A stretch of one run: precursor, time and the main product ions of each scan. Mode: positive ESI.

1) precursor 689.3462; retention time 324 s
120.0799 (165), 126.0221 (204), 129.1026 (181), 171.1172 (138), 185.1264 (177), 199.1516 (153), 200.1385 (133), 213.1631 (128), 215.1380 (135), 227.1382 (152), 247.1733 (112), 248.0860 (115), 309.2547 (122), 319.2341 (153), 320.2406 (115), 337.2501 (582), 338.2396 (146), 355.2599 (440), 373.2026 (118), 462.2652 (999), 463.2706 (224), 464.2681 (171)

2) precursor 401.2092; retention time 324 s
116.0176 (57), 136.0749 (62), 139.0268 (57), 145.0676 (47), 147.1135 (58), 169.0939 (50), 178.0625 (53), 195.1734 (49), 205.1337 (46), 206.1994 (49), 220.2018 (84), 222.1822 (999), 223.1896 (142), 235.1683 (94), 239.1455 (50), 241.1912 (62), 246.1818 (86), 262.1787 (216), 280.1712 (331), 308.1642 (195), 309.1663 (54), 366.2962 (45)

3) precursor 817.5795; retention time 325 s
86.0979 (109), 120.0808 (110), 129.1041 (80), 156.0805 (90), 169.1319 (92), 171.1111 (74), 186.1198 (90), 189.0826 (106), 199.1073 (69), 203.1061 (78), 215.1441 (82), 217.1316 (77), 226.1153 (71), 227.0983 (71), 229.1182 (70), 229.1490 (68), 355.2610 (999), 356.2631 (273), 373.2727 (629), 374.2722 (141), 399.2032 (92), 458.2196 (68)

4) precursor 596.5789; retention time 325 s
120.0805 (90), 129.1015 (217), 143.0823 (103), 169.0987 (125), 217.0932 (104), 235.1059 (999), 236.1165 (162), 238.0850 (514), 256.0959 (90), 263.0996 (425), 264.1050 (171), 276.1353 (110), 284.1700 (231), 342.1695 (87), 351.1747 (257), 355.2050 (163), 364.1506 (205), 412.2508 (92), 464.2562 (143), 539.3206 (88), 544.3505 (101), 554.2372 (95)

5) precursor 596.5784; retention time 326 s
110.0714 (148), 120.0800 (258), 136.0683 (126), 169.0918 (153), 175.0838 (144), 210.0881 (130), 235.1062 (999), 236.1118 (256), 238.0832 (473), 256.0936 (135), 257.1584 (114), 263.1015 (626), 264.1058 (118), 284.1858 (132), 323.1765 (126), 351.1695 (385), 355.2007 (113), 364.1553 (182), 368.1872 (137), 482.2709 (111), 493.2897 (122), 554.2439 (120)

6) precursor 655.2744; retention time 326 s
110.0764 (76), 112.0507 (75), 120.0798 (172), 129.0995 (141), 130.0845 (76), 147.1137 (71), 155.0813 (71), 159.0902 (85), 165.0968 (81), 166.0639 (81), 167.0767 (81), 173.0949 (103), 184.0759 (118), 187.1089 (155), 187.1429 (108), 201.1237 (121), 205.1215 (66), 211.1090 (82), 216.1432 (67), 299.1317 (118), 419.2168 (72), 655.2741 (999)

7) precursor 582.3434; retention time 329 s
110.0754 (92), 120.0126 (78), 120.0782 (87), 120.9932 (92), 121.1012 (142), 129.1034 (70), 130.0501 (223), 138.0210 (110), 162.0222 (999), 175.1220 (107), 180.0287 (156), 184.0727 (70), 185.1304 (92), 201.1252 (74), 213.0928 (74), 255.2057 (78), 267.2099 (77), 297.1237 (126), 349.2893 (132), 367.2957 (83), 399.2652 (68), 400.2641 (70)

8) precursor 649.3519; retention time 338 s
86.0972 (112), 129.1026 (117), 132.0988 (89), 200.1370 (184), 215.1302 (88), 216.0911 (96), 216.1333 (86), 229.1193 (133), 229.1371 (137), 230.0782 (89), 283.1870 (99), 337.2096 (93), 384.2039 (77), 471.2988 (113), 473.3216 (999), 474.2938 (90), 474.3317 (180), 554.2422 (100), 562.3174 (85), 647.2949 (82), 647.3977 (80), 649.3521 (562)

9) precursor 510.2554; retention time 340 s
120.0768 (119), 129.0692 (119), 129.0989 (162), 130.0640 (167), 135.1109 (109), 138.0439 (216), 138.0589 (194), 216.1808 (114), 251.1233 (118), 251.1470 (190), 254.1139 (285), 255.1076 (206), 281.1197 (191), 282.0949 (103), 300.1137 (629), 301.1239 (227), 367.1917 (473), 395.1761 (129), 413.1965 (999), 414.2010 (310), 466.2559 (107), 482.2633 (103)

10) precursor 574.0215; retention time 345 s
87.0942 (59), 119.0486 (55), 120.0806 (84), 136.0733 (87), 143.1167 (135), 155.1118 (77), 166.0856 (173), 187.0768 (61), 191.1067 (59), 201.1196 (86), 209.1207 (69), 319.2373 (55), 325.1730 (56), 332.2168 (54), 337.2475 (136), 397.2323 (999), 398.2345 (202), 399.2461 (62), 502.2941 (55), 502.3313 (97), 518.3154 (67), 559.3574 (57)

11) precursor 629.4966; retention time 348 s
95.0844 (65), 96.0876 (67), 109.1007 (74), 121.1006 (89), 133.0984 (83), 135.1158 (97), 139.1111 (68), 147.1150 (67), 149.1293 (164), 151.1456 (80), 161.1357 (67), 173.1174 (80), 179.1400 (89), 186.0883 (67), 187.1474 (114), 231.1055 (66), 243.2092 (80), 261.2210 (507), 279.2315 (999), 280.2327 (155), 297.2375 (201), 299.1402 (80)

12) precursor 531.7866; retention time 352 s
84.0809 (117), 86.0922 (95), 112.0879 (135), 129.1019 (294), 136.0803 (93), 159.0791 (144), 175.1138 (167), 183.1083 (105), 201.1216 (710), 202.1244 (110), 217.0826 (96), 260.1412 (135), 337.2545 (199), 338.2595 (98), 442.1858 (90), 462.2654 (590), 463.2837 (96), 480.2790 (241), 481.2694 (103), 494.3275 (115), 498.2773 (132), 529.3689 (999)

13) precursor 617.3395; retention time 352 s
129.1017 (991), 136.0737 (936), 159.0954 (826), 176.0751 (366), 183.1130 (342), 185.1280 (366), 186.1272 (401), 191.1068 (700), 199.0167 (358), 201.1231 (582), 216.0956 (692), 221.1210 (362), 225.1607 (393), 226.1124 (385), 231.0623 (362), 248.1012 (315), 303.1310 (358), 313.1486 (999), 423.2937 (515), 440.2709 (326), 445.3264 (366), 598.3265 (330)

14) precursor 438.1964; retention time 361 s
97.0471 (126), 123.1170 (154), 145.0258 (193), 145.0987 (130), 149.0107 (132), 155.0826 (126), 161.1325 (141), 168.1012 (143), 170.0996 (137), 173.1313 (282), 175.1089 (130), 189.1600 (152), 191.1033 (141), 238.1693 (139), 303.1137 (263), 332.1416 (163), 337.2003 (132), 360.2327 (124), 438.1986 (999)

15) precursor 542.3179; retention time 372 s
104.1084 (313), 110.0703 (52), 124.0485 (53), 124.9995 (62), 130.0611 (71), 130.1031 (35), 135.1144 (45), 146.9810 (130), 158.0965 (38), 173.0628 (37), 173.1281 (41), 184.0717 (999), 185.0783 (50), 186.0692 (46), 189.0478 (57), 193.1029 (39), 201.1217 (77), 201.1592 (39), 269.2281 (37), 481.2326 (187), 482.2301 (79), 542.3133 (47)

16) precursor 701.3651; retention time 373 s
85.0282 (11), 120.0773 (14), 129.1008 (31), 133.0379 (10), 133.1043 (17), 137.1237 (11), 143.0925 (10), 149.1292 (17), 163.0609 (20), 184.0736 (25), 201.1225 (13), 245.2255 (29), 263.2327 (24), 338.2766 (10), 359.1699 (28), 365.0913 (11), 539.3105 (120), 540.2715 (11), 540.3207 (34), 699.3043 (12), 699.3399 (12), 701.3649 (999)

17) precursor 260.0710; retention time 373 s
130.0626 (400), 142.0645 (83), 143.0747 (82), 144.0737 (88), 149.0327 (78), 158.0587 (184), 159.0641 (210), 174.0350 (281), 175.0416 (359), 184.0714 (100), 200.0679 (223), 202.0294 (234), 203.0366 (900), 204.0482 (208), 205.0403 (70), 212.0689 (218), 216.0442 (858), 217.0493 (115), 230.0222 (187), 245.0476 (999), 246.0499 (149), 247.0444 (108)

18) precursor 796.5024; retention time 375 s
86.0964 (11), 104.1062 (238), 105.1116 (11), 120.0747 (10), 146.9911 (11), 184.0729 (12), 457.2274 (488), 458.2297 (119), 459.2121 (13), 516.1744 (16), 516.2260 (18), 516.3004 (999), 517.3017 (286), 518.3067 (58)

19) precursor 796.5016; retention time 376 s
104.1053 (322), 105.1081 (39), 125.0930 (40), 136.0748 (36), 164.0015 (48), 171.1137 (25), 175.1139 (35), 184.0699 (42), 217.1184 (27), 226.1092 (28), 240.0863 (26), 263.2340 (36), 337.2669 (55), 338.2695 (43), 457.1815 (49), 457.2296 (462), 458.2287 (113), 500.2798 (28), 516.3015 (999), 517.3044 (190), 518.3090 (44), 697.3560 (24)

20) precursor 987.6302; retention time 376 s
104.1048 (105), 121.0687 (27), 184.0460 (27), 184.0703 (146), 201.1191 (59), 221.1153 (46), 245.2354 (36), 263.2396 (30), 313.1391 (26), 337.2744 (167), 338.2713 (39), 459.2303 (27), 463.1862 (42), 478.3022 (31), 494.2488 (45), 494.3185 (999), 495.3206 (282), 496.3193 (43), 516.3092 (76), 564.3149 (28), 597.4147 (27), 987.6224 (233)

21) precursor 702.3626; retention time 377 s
246.2230 (20), 263.2286 (37), 264.2328 (21), 265.2379 (16), 278.1408 (38), 356.2767 (25), 359.1654 (67), 359.6692 (62), 360.1692 (35), 409.1859 (22), 539.3077 (165), 540.3157 (52), 702.3643 (999)

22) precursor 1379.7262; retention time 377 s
163.0550 (23), 263.2289 (71), 264.2339 (27), 325.1045 (24), 337.2651 (53), 338.2708 (22), 355.2776 (332), 356.2809 (131), 357.2809 (40), 517.3271 (55), 518.3301 (38), 519.3375 (14), 696.4058 (35), 697.4112 (37), 698.3524 (19), 698.4064 (15), 698.8577 (30), 701.2337 (16), 701.3598 (999), 702.3624 (310), 703.3635 (76), 704.3687 (20)

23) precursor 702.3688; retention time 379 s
184.0730 (21), 201.1194 (16), 245.2196 (16), 246.2237 (13), 263.2343 (30), 264.2382 (32), 278.1467 (16), 313.2717 (14), 359.1674 (14), 360.1699 (18), 409.1980 (17), 539.3134 (166), 540.3203 (55), 699.3529 (13), 702.3702 (999)

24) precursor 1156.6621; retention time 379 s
209.0796 (46), 223.1066 (61), 263.2287 (75), 337.2664 (999), 338.2750 (84), 355.2834 (42), 356.2722 (59), 361.2725 (301), 385.2729 (96), 409.2606 (42), 460.1881 (44), 478.2933 (630), 479.2754 (123), 499.2181 (50), 502.2930 (114), 516.2902 (60), 546.2621 (50), 570.2599 (55), 651.2842 (44), 701.3648 (56), 1125.0530 (68), 1153.5739 (51)

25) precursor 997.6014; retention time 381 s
184.0648 (540), 185.0679 (34), 478.2742 (14), 482.3096 (39), 502.3131 (15), 520.3227 (999), 521.3257 (267), 522.3287 (42)

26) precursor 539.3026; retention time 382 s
79.0660 (22), 83.0733 (21), 86.0918 (24), 102.0499 (22), 104.1056 (47), 121.0996 (36), 129.0985 (32), 146.9778 (932), 163.1429 (42), 164.9890 (23), 181.0200 (27), 184.0693 (239), 240.0912 (82), 337.2632 (434), 338.2681 (50), 359.2396 (52), 367.1805 (24), 473.1864 (34), 483.2375 (999), 484.2409 (85), 510.2770 (31), 537.2897 (75)

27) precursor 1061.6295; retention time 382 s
104.1062 (32), 184.0287 (30), 184.0697 (999), 185.0702 (39), 337.2745 (62), 460.2759 (23), 478.2869 (189), 479.2928 (26), 480.2919 (23), 482.3050 (34), 520.2273 (24), 520.3291 (679), 521.3362 (195), 522.3308 (27), 542.3142 (198), 543.3068 (79), 544.2557 (42), 544.3289 (654), 545.3384 (175), 546.3306 (24), 727.3939 (18), 1061.6309 (35)

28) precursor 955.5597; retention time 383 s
155.0084 (12), 184.0693 (21), 198.0468 (12), 216.0568 (23), 263.2317 (19), 306.2725 (37), 337.2646 (411), 338.2692 (84), 417.2309 (30), 460.1873 (15), 460.2714 (194), 461.2791 (43), 478.2803 (999), 479.2825 (234), 480.2879 (32), 482.3116 (69), 520.3202 (14)

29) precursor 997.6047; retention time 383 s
104.1041 (10), 184.0674 (839), 185.0742 (45), 337.2597 (26), 361.2555 (10), 460.2650 (18), 478.2798 (73), 479.2854 (36), 482.3023 (36), 494.3105 (16), 500.2574 (22), 501.2515 (10), 502.3107 (39), 518.3085 (11), 520.3240 (999), 521.3305 (301), 522.3274 (60), 524.2643 (15), 566.3004 (13)

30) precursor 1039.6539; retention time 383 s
184.0706 (999), 185.0709 (50), 337.2616 (42), 361.2634 (52), 373.2179 (34), 386.2780 (58), 478.2757 (61), 494.3200 (72), 502.2914 (46), 520.2402 (34), 520.2741 (39), 520.3283 (826), 521.3361 (201), 522.3338 (45), 524.2753 (49), 526.2799 (91), 542.3141 (106), 544.3422 (203), 545.3357 (122), 566.3113 (115), 568.3321 (37), 1039.6421 (101)

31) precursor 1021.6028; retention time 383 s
184.0713 (999), 185.0747 (48), 337.2584 (35), 478.2843 (50), 482.2891 (29), 494.3177 (27), 502.2771 (39), 503.2860 (22), 520.2887 (92), 520.3370 (253), 521.3072 (42), 521.3374 (52), 524.2570 (22), 526.2722 (22), 526.3068 (21), 542.3190 (68), 543.3231 (27), 544.3344 (682), 545.3381 (242), 546.3396 (41), 548.2922 (25), 566.3160 (23)

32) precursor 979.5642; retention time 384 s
136.0758 (107), 269.2230 (70), 293.1978 (54), 337.2691 (361), 356.1765 (72), 361.2729 (444), 362.2686 (110), 460.2727 (140), 461.2922 (64), 478.2904 (732), 479.2815 (153), 480.2823 (103), 482.3281 (66), 484.2791 (208), 488.2574 (104), 500.2714 (176), 502.2841 (999), 503.2939 (204), 504.3100 (91), 544.3595 (86), 567.3364 (80), 914.5244 (60)

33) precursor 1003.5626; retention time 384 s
129.0549 (71), 184.0673 (137), 216.0585 (83), 337.2631 (176), 361.2692 (329), 385.2699 (230), 441.2275 (70), 460.2755 (164), 478.2902 (200), 479.2918 (113), 484.2721 (183), 494.3256 (124), 500.2745 (83), 502.2889 (999), 503.2851 (276), 504.2981 (124), 505.2632 (83), 508.2850 (119), 524.2615 (180), 526.2824 (614), 527.2788 (106), 544.3448 (76)

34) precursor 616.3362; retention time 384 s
86.0937 (94), 122.0565 (80), 129.1011 (205), 136.0754 (135), 140.0703 (211), 151.0768 (99), 152.0706 (159), 170.0842 (78), 183.1118 (117), 188.0918 (527), 189.0982 (138), 201.1222 (174), 206.1009 (384), 276.0631 (71), 294.0655 (121), 313.2693 (999), 314.2686 (279), 400.1888 (60), 514.2802 (72), 532.2758 (174), 532.3224 (113), 564.3253 (74)

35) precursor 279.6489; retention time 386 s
104.1080 (211), 112.9916 (196), 124.9995 (188), 131.0027 (150), 131.0805 (56), 136.9305 (65), 149.0144 (117), 154.9395 (112), 162.9479 (195), 163.0141 (54), 172.9514 (60), 181.0238 (86), 184.0731 (999), 185.0780 (75), 192.9574 (54), 198.9662 (165), 210.9699 (87), 216.9745 (127), 226.0155 (76), 228.9776 (261), 236.9846 (56), 240.1030 (69)

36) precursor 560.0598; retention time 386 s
104.1054 (141), 108.0874 (79), 119.0865 (115), 129.1007 (170), 133.0979 (97), 136.0589 (105), 136.0774 (261), 147.1148 (99), 155.0096 (126), 183.1068 (140), 184.0777 (97), 201.1197 (256), 213.1640 (100), 217.1275 (88), 229.1127 (143), 251.1046 (87), 260.1438 (83), 277.1490 (88), 293.2111 (102), 385.2677 (999), 386.2768 (378), 387.2809 (156)

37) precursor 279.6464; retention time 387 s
95.0868 (75), 104.1076 (467), 112.9926 (213), 125.0004 (204), 130.9786 (80), 130.9969 (129), 136.9293 (114), 149.0144 (87), 162.9448 (279), 163.0141 (148), 172.9468 (119), 180.9576 (248), 184.0447 (96), 184.0732 (999), 190.9650 (110), 192.9586 (90), 198.9681 (136), 210.9659 (68), 216.9771 (281), 228.9801 (164), 240.1012 (90), 258.0388 (125)

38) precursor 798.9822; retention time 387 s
104.1071 (999), 173.1150 (43), 175.1405 (42), 184.0752 (50), 187.0522 (45), 187.0894 (48), 188.0899 (51), 328.2319 (41), 483.1955 (71), 483.2427 (117), 502.3195 (75), 502.3485 (59), 520.2882 (61), 520.3391 (272), 521.3029 (61), 539.8011 (51), 542.3278 (307), 543.3169 (88), 544.3328 (105), 545.3358 (56), 566.3335 (111), 576.2509 (43)

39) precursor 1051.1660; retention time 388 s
520.1586 (25), 520.2068 (27), 520.2806 (129), 520.3380 (719), 521.2852 (53), 521.3422 (250), 522.3075 (25), 522.3408 (46), 523.3760 (33), 526.3248 (30), 542.3185 (856), 543.2542 (58), 543.3209 (237), 544.3370 (999), 545.3530 (193), 546.3583 (39), 570.3331 (28), 1039.5322 (26), 1039.6626 (101), 1039.6895 (111), 1040.6791 (116), 1041.6838 (41)

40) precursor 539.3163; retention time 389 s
86.0972 (53), 98.9827 (24), 104.1069 (800), 124.9996 (34), 131.0853 (34), 146.9821 (164), 155.0125 (36), 184.0721 (130), 199.1512 (26), 203.1391 (31), 271.9827 (26), 298.0334 (28), 304.2747 (25), 337.2704 (57), 471.1607 (29), 473.1954 (23), 483.2456 (999), 484.2520 (28), 503.3153 (23), 520.3075 (25), 522.3456 (31), 537.3052 (64)

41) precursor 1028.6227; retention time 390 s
104.1070 (82), 105.1100 (31), 184.0730 (118), 313.2525 (40), 313.2798 (40), 337.2488 (46), 337.2783 (69), 339.2976 (25), 393.2563 (23), 454.2831 (22), 465.2350 (21), 502.2693 (22), 516.2810 (21), 520.2349 (121), 520.3395 (999), 521.2390 (41), 521.3362 (310), 522.3062 (31), 522.3431 (35), 522.3906 (38), 531.3046 (31), 532.2542 (25)

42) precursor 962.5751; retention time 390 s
131.0746 (30), 138.0564 (31), 184.0716 (46), 216.0625 (77), 217.1113 (27), 250.1243 (26), 313.2738 (999), 314.2753 (286), 334.1605 (28), 338.2890 (27), 359.2070 (26), 436.2789 (32), 437.2864 (25), 454.2463 (66), 454.2911 (241), 455.2839 (87), 462.2948 (26), 466.2805 (28), 467.7647 (28), 521.3327 (41), 685.5582 (31), 959.7808 (27)

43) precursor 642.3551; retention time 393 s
95.0882 (62), 122.0587 (174), 129.1006 (54), 140.0721 (283), 141.0154 (65), 151.0735 (386), 152.0705 (118), 170.0820 (86), 175.0740 (144), 188.0913 (751), 206.0992 (133), 220.0352 (111), 243.1268 (54), 287.2721 (53), 294.0701 (140), 337.2704 (98), 339.2846 (999), 340.2890 (136), 540.3132 (185), 558.3195 (202), 559.3241 (130), 606.3427 (118)

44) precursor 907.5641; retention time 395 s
216.0593 (20), 282.2737 (22), 313.2677 (373), 314.2698 (74), 315.2736 (11), 393.2319 (44), 436.2738 (218), 437.2787 (46), 454.2850 (999), 455.2887 (223), 456.2932 (38)

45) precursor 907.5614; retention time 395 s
216.0590 (18), 282.2732 (19), 313.2679 (349), 314.2714 (75), 393.2326 (45), 436.2749 (199), 437.2778 (57), 454.2852 (999), 455.2883 (226), 456.2901 (36)

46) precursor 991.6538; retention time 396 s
104.1039 (11), 184.0693 (915), 185.0724 (55), 198.0833 (15), 454.2850 (10), 478.3219 (23), 496.3297 (999), 497.3331 (265), 498.3388 (47), 510.3497 (27), 679.3920 (12), 991.6553 (196)

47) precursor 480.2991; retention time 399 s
83.0837 (27), 93.0678 (35), 95.0841 (175), 97.1005 (84), 107.0814 (66), 109.0992 (135), 111.1132 (32), 121.0993 (85), 123.1151 (41), 125.0947 (29), 135.1132 (146), 149.1274 (81), 151.9787 (57), 163.1404 (31), 241.0250 (37), 247.2330 (52), 265.2463 (50), 308.2835 (128), 309.2883 (33), 339.2790 (999), 340.2837 (223), 341.2880 (26)

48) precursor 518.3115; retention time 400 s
86.0950 (45), 104.1053 (657), 105.1081 (29), 146.9800 (340), 162.9435 (23), 164.9915 (12), 176.9891 (14), 184.0704 (298), 185.0760 (15), 198.9698 (17), 216.9737 (26), 240.0938 (15), 296.9368 (16), 313.2708 (363), 314.2701 (96), 315.2831 (14), 415.2182 (40), 459.2416 (999), 460.2447 (285), 461.2481 (29), 478.3246 (32), 518.3104 (80)

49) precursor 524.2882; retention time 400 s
86.0936 (57), 88.0366 (75), 95.0803 (91), 98.9785 (118), 104.1034 (256), 106.0437 (64), 124.9960 (85), 135.1115 (62), 155.0053 (218), 173.0139 (126), 184.0690 (814), 185.0757 (127), 214.9258 (70), 252.9539 (58), 265.2513 (97), 339.2819 (999), 340.2873 (150), 352.2818 (97), 353.2842 (70), 478.3159 (244), 479.3254 (65), 494.2179 (75)

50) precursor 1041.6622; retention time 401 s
104.1058 (263), 105.1063 (11), 184.0713 (88), 478.3173 (40), 496.2042 (20), 496.3273 (999), 497.3330 (257), 498.3382 (48), 510.3388 (17), 518.3171 (38), 528.3256 (30), 529.3234 (13), 542.3181 (12), 544.3406 (15), 546.2314 (14), 546.3402 (899), 547.3474 (305), 548.3416 (28), 599.4240 (43), 600.4345 (17), 649.4355 (31), 1041.6653 (326)

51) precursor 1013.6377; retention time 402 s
104.1047 (166), 184.0687 (138), 459.2379 (35), 460.2417 (10), 478.3193 (23), 496.3287 (999), 497.3319 (264), 498.3363 (50), 510.3416 (13), 518.3101 (385), 519.3141 (119), 520.3262 (45), 521.3313 (13), 522.3431 (95), 523.3456 (15), 1013.6361 (75)

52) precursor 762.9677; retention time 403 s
104.1041 (999), 105.1122 (87), 105.9058 (60), 143.1186 (74), 184.0695 (610), 200.1334 (86), 201.1297 (72), 385.1716 (60), 389.6854 (82), 405.2078 (54), 459.2465 (82), 478.2935 (88), 479.3271 (75), 496.3275 (644), 497.3338 (255), 518.3038 (274), 519.3036 (143), 520.3134 (57), 544.2805 (89), 760.5652 (128), 760.9516 (57), 762.9778 (78)

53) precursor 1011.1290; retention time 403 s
184.0698 (32), 339.2812 (44), 462.2923 (30), 478.3168 (10), 480.2985 (389), 481.3016 (90), 482.3004 (19), 496.2110 (15), 496.3297 (999), 497.2458 (10), 497.3327 (212), 498.3345 (56), 518.3141 (94), 519.3127 (18), 522.3379 (100), 523.3471 (39), 524.2867 (16), 534.3689 (12), 544.3344 (12)

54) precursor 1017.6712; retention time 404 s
104.1052 (107), 184.0698 (755), 185.0735 (46), 313.2667 (13), 478.3252 (22), 480.3064 (35), 481.3130 (14), 496.3312 (999), 497.3353 (267), 498.3391 (50), 504.3442 (15), 510.3451 (14), 518.3058 (17), 520.3286 (33), 522.3480 (794), 523.3489 (258), 524.3553 (27), 534.3502 (26), 544.3262 (15), 625.4484 (32), 1015.6437 (16), 1017.6727 (355)

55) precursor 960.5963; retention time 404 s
216.0589 (21), 308.2899 (16), 339.2846 (330), 340.2885 (74), 341.2908 (10), 419.2508 (35), 420.2534 (10), 462.2916 (203), 463.2949 (45), 480.3016 (999), 481.3050 (262), 482.3071 (48)

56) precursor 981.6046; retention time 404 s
104.1043 (56), 184.0691 (122), 185.0715 (19), 308.2946 (15), 339.2858 (103), 340.2906 (51), 459.2441 (40), 462.2972 (51), 478.3166 (24), 479.3306 (20), 480.3001 (175), 481.3105 (58), 496.3328 (999), 497.3373 (615), 498.3407 (316), 499.3391 (91), 502.2838 (637), 503.2865 (148), 504.2936 (55), 505.2966 (15), 518.3101 (27), 519.3302 (15)

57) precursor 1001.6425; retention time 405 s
184.0713 (820), 185.0750 (63), 339.2888 (19), 480.3063 (40), 481.3123 (15), 496.3393 (31), 504.3419 (30), 505.3344 (10), 518.3204 (58), 519.3281 (21), 520.3369 (44), 521.3394 (14), 522.3516 (999), 523.3530 (227), 524.3585 (35)

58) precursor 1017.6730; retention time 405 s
104.1066 (93), 184.0711 (767), 185.0738 (85), 198.0510 (34), 313.2655 (46), 339.2877 (43), 438.2954 (175), 439.2888 (101), 480.3085 (74), 496.3324 (999), 497.3382 (244), 498.3329 (47), 502.2813 (33), 504.3384 (45), 518.3302 (60), 522.3447 (973), 523.3047 (44), 523.3520 (280), 536.3638 (31), 540.3568 (114), 625.4576 (32), 1017.6713 (337)

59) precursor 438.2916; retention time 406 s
84.0792 (30), 98.9828 (38), 112.1094 (14), 155.0083 (75), 266.2774 (999), 267.2814 (239), 268.2883 (13), 284.2868 (225), 285.2891 (44), 364.2511 (44), 365.2530 (17), 420.2737 (31), 438.2865 (15)

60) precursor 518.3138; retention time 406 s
86.0951 (54), 95.0837 (17), 104.1063 (135), 124.9970 (67), 146.9786 (68), 184.0707 (999), 185.0728 (14), 313.2689 (65), 314.2811 (11), 459.2421 (160), 460.2441 (26)

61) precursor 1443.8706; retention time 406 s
104.0968 (15), 184.0677 (24), 339.2889 (30), 438.2950 (67), 439.2984 (16), 462.2909 (44), 463.2966 (15), 480.3009 (999), 481.3063 (272), 482.3010 (74), 496.3296 (137), 502.2816 (22), 503.2977 (18), 522.3029 (24), 522.3474 (105), 523.3506 (55), 524.3548 (15), 534.3478 (11), 959.5972 (136), 960.6002 (59), 961.5826 (16), 962.6122 (12)

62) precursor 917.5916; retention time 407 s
104.1109 (42), 155.0088 (33), 184.0719 (84), 198.0515 (38), 216.0614 (51), 284.2881 (113), 308.2966 (46), 339.2845 (388), 340.2876 (182), 419.2466 (40), 420.2873 (61), 438.2949 (637), 439.2969 (185), 462.2938 (177), 463.3031 (43), 480.3015 (999), 481.3102 (309), 482.3146 (65), 496.2821 (41), 496.3434 (99), 497.3362 (37), 544.3265 (55)

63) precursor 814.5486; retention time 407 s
104.1064 (268), 105.1092 (17), 184.0748 (47), 459.2431 (356), 460.2467 (109), 518.3160 (999), 519.2583 (15), 519.3203 (285), 520.3278 (43)

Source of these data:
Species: Mus musculus
MS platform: maXis
Preparation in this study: Frozen tissue extracted with methanol-water (7:3), sulfadimethoxine internal standard; reverse phase C18 LC, ESI positive, maXis Impact HD QTOF.
Run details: treatment: gavage of phenylalanocholic, leucocholic and tyrosocholic acid mix; method: C18 reverse phase, ESI positive, maXis Impact HD; background: antibiotic treated (ampicillin, vancomycin, neomycin, metronidazole); extract: methanol-water (7:3); material: jejunum; health: healthy
Project: Antibiotic Mice All Tissue
